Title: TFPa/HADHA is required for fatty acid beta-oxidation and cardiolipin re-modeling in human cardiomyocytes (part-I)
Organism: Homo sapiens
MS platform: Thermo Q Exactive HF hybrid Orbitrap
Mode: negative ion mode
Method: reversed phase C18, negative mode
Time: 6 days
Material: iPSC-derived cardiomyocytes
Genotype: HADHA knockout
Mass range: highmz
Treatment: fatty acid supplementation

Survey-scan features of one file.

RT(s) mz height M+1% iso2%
37 1535.9807 5.9e4 105 82
37 1560.0251 2.6e4 111 58
37 1911.2324 2.2e4 127 -
37 1875.2554 4.0e4 124 77
37 1546.0096 2.3e4 89 48
61 1385.0369 1.7e4 - -
61 1359.0072 1.8e4 80 70
62 1386.0309 1.9e4 65 27
72 1416.8336 2.8e4 - -
72 1438.8149 3.3e4 80 35
72 1417.8366 2.0e4 - -
77 1282.9975 1.9e4 101 49
86 1337.0469 3.1e4 91 55
186 1278.0139 9.3e4 83 42
186 1285.0347 5.9e4 - -
186 1585.2723 2.5e4 - -
186 1217.7698 1.9e4 - -
186 1502.2657 1.8e4 - -
187 1284.0313 6.7e4 - -
187 1360.0176 6.5e4 83 34
187 1202.0287 5.6e4 82 38
187 1366.0370 3.0e4 80 32
187 1584.2681 2.8e4 - -
187 1286.0384 2.4e4 27 -
187 1379.9953 2.4e4 55 44
187 1324.0262 2.3e4 90 36
187 1295.9877 2.3e4 80 78
187 1465.9843 2.2e4 88 49
187 1442.0266 2.1e4 89 34
187 1377.9894 1.9e4 83 -
187 1503.2687 1.9e4 47 22
187 1383.9765 1.8e4 80 -
187 1318.0078 1.8e4 82 42
187 1586.2727 1.7e4 31 -
187 1241.7314 2.4e4 66 -
199 1517.4995 2.1e4 90 41
200 1871.7613 6.0e4 - -
200 1873.7661 4.6e4 45 15
200 1219.6557 2.9e4 87 39
201 1872.7637 6.5e4 - -
